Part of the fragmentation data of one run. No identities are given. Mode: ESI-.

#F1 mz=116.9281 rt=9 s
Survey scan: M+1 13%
# >20%
116.9286

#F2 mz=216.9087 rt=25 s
# >20%
100.9879
# 5-20%
101.9904 / 116.9818 / 118.9990
# <5%
100.9529 / 117.9857 / 137.0086 / 144.9967

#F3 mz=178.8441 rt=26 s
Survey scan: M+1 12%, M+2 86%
# >20%
178.8432

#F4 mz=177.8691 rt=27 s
# >20%
160.8419

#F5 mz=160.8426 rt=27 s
# >20%
160.8424

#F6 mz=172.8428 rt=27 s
# >20%
128.8930 / 172.8423

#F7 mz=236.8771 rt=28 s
# >20%
140.9656

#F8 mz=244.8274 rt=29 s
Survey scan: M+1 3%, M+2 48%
# >20%
172.8425
# 5-20%
108.0462

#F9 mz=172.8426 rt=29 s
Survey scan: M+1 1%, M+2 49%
# >20%
128.8931 / 172.8429
# <5%
101.0982 / 126.8956 / 128.8724

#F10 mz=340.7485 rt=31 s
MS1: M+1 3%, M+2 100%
# >20%
100.9889 / 126.8953 / 174.8390 / 242.8318 / 244.8275 / 260.8383 / 262.8361

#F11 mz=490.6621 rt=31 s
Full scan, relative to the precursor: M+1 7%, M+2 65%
# >20%
100.9886 / 160.8435 / 172.8442 / 174.8900 / 177.8698 / 214.8333 / 224.9053

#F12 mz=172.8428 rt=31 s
# >20%
126.8952 / 128.8930 / 170.8441 / 172.8427
# 5-20%
130.8900
# <5%
170.8842

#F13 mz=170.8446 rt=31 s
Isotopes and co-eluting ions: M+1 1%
# >20%
126.8953 / 170.8456
# <5%
126.8686

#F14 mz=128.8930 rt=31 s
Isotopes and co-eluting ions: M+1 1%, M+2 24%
# >20%
128.8946

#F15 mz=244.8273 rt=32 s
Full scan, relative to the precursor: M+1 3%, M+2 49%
# >20%
172.8423

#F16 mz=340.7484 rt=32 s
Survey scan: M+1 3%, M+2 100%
# >20%
126.9051 / 242.8318 / 260.8386

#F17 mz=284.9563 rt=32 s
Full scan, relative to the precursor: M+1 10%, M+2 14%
# >20%
101.9593 / 103.0042 / 114.9847 / 126.9048 / 127.0027 / 202.9190 / 220.9954 / 256.9607 / 284.9574

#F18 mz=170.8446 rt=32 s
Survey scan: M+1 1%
# >20%
126.8950 / 170.8459
# 5-20%
127.3432
# <5%
127.3314

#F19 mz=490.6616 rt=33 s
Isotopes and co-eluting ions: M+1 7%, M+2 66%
# >20%
170.8457 / 172.8434 / 224.8951 / 244.8303 / 374.8975

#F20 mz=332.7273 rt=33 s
# >20%
126.9048
# 5-20%
332.7267

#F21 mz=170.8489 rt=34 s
# >20%
126.8951
# 5-20%
141.4889

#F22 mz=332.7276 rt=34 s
# >20%
126.9047 / 332.7292
# <5%
120.9111

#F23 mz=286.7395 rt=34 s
# >20%
127.0033 / 286.7419

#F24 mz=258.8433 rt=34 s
# >20%
177.9207

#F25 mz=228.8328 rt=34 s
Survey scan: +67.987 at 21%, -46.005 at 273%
# >20%
118.9158 / 126.9054

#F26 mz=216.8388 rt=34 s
# >20%
172.8427
# 5-20%
174.8406

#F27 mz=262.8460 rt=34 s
# >20%
126.9052 / 172.8420 / 218.8302
# 5-20%
216.8303 / 220.8305

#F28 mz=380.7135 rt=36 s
# >20%
126.9045
# 5-20%
380.7142

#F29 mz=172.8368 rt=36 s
# >20%
128.8934
# 5-20%
110.9655

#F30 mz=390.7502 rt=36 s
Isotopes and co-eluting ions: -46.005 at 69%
# >20%
126.9047
# <5%
172.8430

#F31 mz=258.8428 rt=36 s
# >20%
258.8451

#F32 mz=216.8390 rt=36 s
# >20%
172.8427
# 5-20%
174.8401

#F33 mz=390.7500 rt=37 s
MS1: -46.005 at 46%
# >20%
126.9049

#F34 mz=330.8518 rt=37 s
# >20%
126.9044

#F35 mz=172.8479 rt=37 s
# >20%
128.8945

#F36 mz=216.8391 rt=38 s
# >20%
172.8427
# 5-20%
174.8411
# <5%
170.8443

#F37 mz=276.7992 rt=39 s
# >20%
126.9053 / 276.8000

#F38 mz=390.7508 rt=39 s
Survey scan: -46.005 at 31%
# >20%
126.9048

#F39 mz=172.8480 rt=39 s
# >20%
128.8923

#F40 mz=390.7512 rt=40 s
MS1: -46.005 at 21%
# >20%
126.9048

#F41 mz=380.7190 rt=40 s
# >20%
126.9048
# 5-20%
380.7144

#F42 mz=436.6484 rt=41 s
# >20%
102.9929 / 126.9055 / 170.8454 / 311.7473

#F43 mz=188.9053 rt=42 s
# >20%
126.9045

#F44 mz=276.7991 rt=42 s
# >20%
126.9045 / 276.8008

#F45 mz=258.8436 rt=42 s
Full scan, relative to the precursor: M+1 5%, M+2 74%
# >20%
158.9221 / 258.8441

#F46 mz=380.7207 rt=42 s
# >20%
126.9048

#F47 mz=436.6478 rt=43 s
# >20%
126.9048 / 436.6479
# 5-20%
174.8412 / 311.7442

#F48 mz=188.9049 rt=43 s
# >20%
126.9046

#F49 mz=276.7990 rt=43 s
# >20%
126.9049 / 276.7999

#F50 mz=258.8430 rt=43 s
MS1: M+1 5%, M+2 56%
# >20%
258.8315

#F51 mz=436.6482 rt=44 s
# >20%
126.9031 / 311.7424 / 436.6480

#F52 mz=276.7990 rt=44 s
# >20%
126.9052 / 276.7979

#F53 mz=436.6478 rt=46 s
# >20%
126.9042 / 311.7448 / 436.6496
# 5-20%
111.2359 / 213.6908 / 276.7986

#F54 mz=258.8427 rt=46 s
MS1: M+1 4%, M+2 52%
# >20%
171.0098

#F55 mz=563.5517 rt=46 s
# >20%
436.6488
# 5-20%
228.8143 / 264.4626 / 395.4344 / 436.6176

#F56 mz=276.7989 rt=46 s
# >20%
126.9044 / 276.7998

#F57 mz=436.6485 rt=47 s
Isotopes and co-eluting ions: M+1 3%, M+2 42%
# >20%
126.9041 / 311.7430 / 436.6500

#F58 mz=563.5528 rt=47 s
# >20%
436.6483
# 5-20%
126.9045

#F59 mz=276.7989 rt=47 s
# >20%
126.9045 / 276.7991

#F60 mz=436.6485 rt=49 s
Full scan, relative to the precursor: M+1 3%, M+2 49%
# >20%
126.9047 / 311.7424 / 436.6474

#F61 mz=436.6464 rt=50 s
# >20%
126.9053 / 311.7463 / 434.6587

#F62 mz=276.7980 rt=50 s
# >20%
126.9047 / 276.7989
# <5%
140.5901

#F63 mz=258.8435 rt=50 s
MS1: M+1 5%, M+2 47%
# >20%
118.9139

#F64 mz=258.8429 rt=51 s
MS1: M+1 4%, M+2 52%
# >20%
118.9135 / 258.8443

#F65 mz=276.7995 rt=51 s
# >20%
126.9047 / 276.7993

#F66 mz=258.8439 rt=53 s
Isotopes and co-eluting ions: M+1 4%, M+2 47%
# >20%
118.9113

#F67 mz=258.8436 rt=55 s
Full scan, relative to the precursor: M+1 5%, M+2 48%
# >20%
118.9128 / 258.8404

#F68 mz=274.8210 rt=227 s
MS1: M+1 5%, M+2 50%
# >20%
118.9137 / 120.9120

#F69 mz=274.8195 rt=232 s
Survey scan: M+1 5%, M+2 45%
# >20%
118.9144 / 120.9116

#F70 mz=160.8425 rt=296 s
# >20%
159.8931

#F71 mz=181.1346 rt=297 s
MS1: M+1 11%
# >20%
136.9617

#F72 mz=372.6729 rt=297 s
# >20%
158.8444

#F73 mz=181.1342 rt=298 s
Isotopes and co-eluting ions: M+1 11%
# >20%
180.8407

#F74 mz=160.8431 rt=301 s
# >20%
145.0692

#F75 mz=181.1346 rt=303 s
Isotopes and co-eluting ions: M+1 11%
# >20%
181.1599

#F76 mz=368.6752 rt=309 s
# >20%
126.9047 / 158.8441 / 160.8410

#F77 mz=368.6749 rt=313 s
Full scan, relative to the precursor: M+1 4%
# >20%
126.9059 / 158.8452 / 160.8431

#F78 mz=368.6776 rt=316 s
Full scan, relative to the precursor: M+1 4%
# >20%
158.8443

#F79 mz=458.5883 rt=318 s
# >20%
118.9141 / 445.8559

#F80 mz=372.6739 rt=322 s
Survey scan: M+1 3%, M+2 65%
# >20%
160.8427 / 162.8407
# 5-20%
158.8445 / 182.8257

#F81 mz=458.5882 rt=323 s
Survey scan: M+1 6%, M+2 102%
# >20%
294.9077 / 350.8660

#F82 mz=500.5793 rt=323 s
# >20%
440.1826

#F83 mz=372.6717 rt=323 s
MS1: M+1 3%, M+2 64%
# >20%
158.8450 / 160.8422 / 162.8408
# 5-20%
238.7556 / 299.8498

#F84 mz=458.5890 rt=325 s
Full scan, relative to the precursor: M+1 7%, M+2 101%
# >20%
126.9061 / 180.8263 / 294.9028 / 309.1804

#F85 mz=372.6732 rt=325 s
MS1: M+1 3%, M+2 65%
# >20%
158.8448 / 160.8425
# 5-20%
162.8418 / 204.9097

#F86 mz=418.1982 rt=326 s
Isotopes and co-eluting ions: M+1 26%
# >20%
418.2000

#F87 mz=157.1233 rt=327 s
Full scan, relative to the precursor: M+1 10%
# >20%
116.9523

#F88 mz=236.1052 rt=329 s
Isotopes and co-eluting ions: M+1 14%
# >20%
192.1196

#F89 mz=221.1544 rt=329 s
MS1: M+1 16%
# >20%
220.1422 / 221.1566

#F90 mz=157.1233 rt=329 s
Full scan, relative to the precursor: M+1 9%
# >20%
116.9500

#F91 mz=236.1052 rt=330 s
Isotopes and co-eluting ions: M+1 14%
# >20%
192.1132

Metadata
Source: Asparagopsis taxiformis
Instrument: Bruker timsTOF
Preparation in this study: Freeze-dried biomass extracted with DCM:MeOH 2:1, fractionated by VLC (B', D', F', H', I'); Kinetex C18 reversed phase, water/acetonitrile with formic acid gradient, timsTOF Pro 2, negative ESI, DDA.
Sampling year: 2021
Material: gametophyte thalli
Time: Summer
Sample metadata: sample source: sample
Title: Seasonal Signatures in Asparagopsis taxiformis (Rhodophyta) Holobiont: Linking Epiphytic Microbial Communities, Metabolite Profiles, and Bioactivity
